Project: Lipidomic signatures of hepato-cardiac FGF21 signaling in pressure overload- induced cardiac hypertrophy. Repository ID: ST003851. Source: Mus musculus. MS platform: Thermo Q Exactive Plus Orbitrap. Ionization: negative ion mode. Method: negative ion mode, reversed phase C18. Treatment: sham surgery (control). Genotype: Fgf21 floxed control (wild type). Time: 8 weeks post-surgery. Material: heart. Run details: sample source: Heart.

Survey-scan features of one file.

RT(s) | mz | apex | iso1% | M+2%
715 | 176.858 | 7.7e4 | - | -
717 | 778.577 | 1.2e5 | - | -
719 | 843.661 | 4.4e5 | 62 | 19
719 | 178.858 | 1.4e5 | - | -
720 | 795.575 | 2.1e5 | 21 | -
721 | 222.878 | 3.5e5 | - | -
722 | 794.572 | 3.7e5 | - | -
722 | 212.997 | 7.0e4 | - | -
723 | 834.636 | 1.1e5 | - | -
723 | 966.575 | 9.1e4 | 60 | -
723 | 932.626 | 6.5e4 | - | -
723 | 413.006 | 6.3e4 | - | -
724 | 844.597 | 7.2e4 | - | -
726 | 875.688 | 3.3e5 | 57 | -
726 | 178.858 | 1.0e5 | - | -
726 | 636.558 | 6.5e4 | 66 | -
726 | 820.588 | 6.7e4 | - | -
728 | 187.888 | 4.5e5 | - | -
728 | 771.575 | 2.1e5 | - | -
728 | 757.626 | 8.6e4 | - | -
728 | 931.623 | 8.1e4 | - | -
728 | 857.677 | 7.9e4 | - | -
728 | 849.672 | 1.3e5 | - | -
730 | 770.572 | 4.0e5 | - | -
731 | 178.858 | 1.1e5 | - | -
731 | 850.675 | 7.5e4 | - | -
732 | 247.892 | 1.6e5 | - | -
732 | 163.888 | 6.2e4 | - | -
733 | 240.911 | 1.1e5 | - | -
733 | 178.858 | 1.0e5 | - | -
735 | 790.598 | 6.9e4 | - | -
736 | 626.548 | 2.5e5 | 35 | -
736 | 723.536 | 2.4e5 | 58 | 16
737 | 243.906 | 2.4e5 | - | -
738 | 159.884 | 3.1e5 | - | -
738 | 335.857 | 2.6e5 | - | -
738 | 178.858 | 1.4e5 | - | -
738 | 219.875 | 1.3e5 | - | -
738 | 195.854 | 1.1e5 | - | -
738 | 274.896 | 9.5e4 | - | -
738 | 197.856 | 8.6e4 | - | -
738 | 820.608 | 6.1e4 | - | -
739 | 157.884 | 2.1e5 | - | -
739 | 218.877 | 1.5e5 | - | -
739 | 221.878 | 1.4e5 | - | -
739 | 919.665 | 1.0e5 | - | -
739 | 224.871 | 6.5e4 | - | -
741 | 1185.737 | 2.4e5 | - | -
741 | 184.863 | 8.7e4 | - | -
742 | 218.877 | 1.2e5 | - | -
742 | 180.972 | 8.6e4 | - | -
743 | 158.892 | 3.8e5 | - | -
743 | 158.885 | 3.1e5 | - | -
743 | 1186.740 | 1.6e5 | 44 | -
744 | 918.661 | 1.5e5 | - | -
744 | 178.977 | 7.0e4 | - | -
744 | 222.874 | 6.3e4 | - | -
745 | 892.645 | 2.0e5 | - | -
745 | 244.829 | 7.3e4 | - | -
746 | 846.624 | 2.5e5 | - | -
747 | 893.649 | 9.9e4 | - | -
747 | 740.561 | 8.8e4 | - | -
748 | 186.887 | 2.7e5 | - | -
748 | 227.907 | 1.6e5 | - | -
748 | 200.850 | 1.6e5 | - | -
748 | 816.614 | 1.4e5 | 44 | -
748 | 341.885 | 1.3e5 | - | -
749 | 198.864 | 2.3e5 | - | -
749 | 847.627 | 1.4e5 | - | -
750 | 298.867 | 7.6e4 | - | -
751 | 334.856 | 4.0e5 | - | -
751 | 258.901 | 3.1e5 | - | -
751 | 247.824 | 1.3e5 | - | -
751 | 259.901 | 1.0e5 | - | -
751 | 245.004 | 7.2e4 | - | -
751 | 230.987 | 6.3e4 | - | -
751 | 215.845 | 6.1e4 | - | -
752 | 248.826 | 4.0e5 | - | -
752 | 176.858 | 8.8e4 | - | -
752 | 238.932 | 7.1e4 | - | -
753 | 178.858 | 1.5e5 | - | -
753 | 218.877 | 1.3e5 | - | -
753 | 337.856 | 7.9e4 | - | -
754 | 304.866 | 1.3e5 | - | -
754 | 243.953 | 7.7e4 | - | -
754 | 269.002 | 6.1e4 | - | -
755 | 156.894 | 4.9e5 | - | -
755 | 201.858 | 4.8e5 | - | -
755 | 861.594 | 9.6e4 | - | -
755 | 302.865 | 8.9e4 | - | -
755 | 369.000 | 6.2e4 | - | -
755 | 870.564 | 1.2e5 | - | -
756 | 729.616 | 1.5e5 | - | -
756 | 953.510 | 7.0e4 | - | -
756 | 581.527 | 6.9e4 | - | -
756 | 235.109 | 6.4e4 | - | -
757 | 176.858 | 8.6e4 | - | -
757 | 547.022 | 6.4e4 | - | -
757 | 950.507 | 1.5e5 | - | -
757 | 675.047 | 6.6e4 | - | -
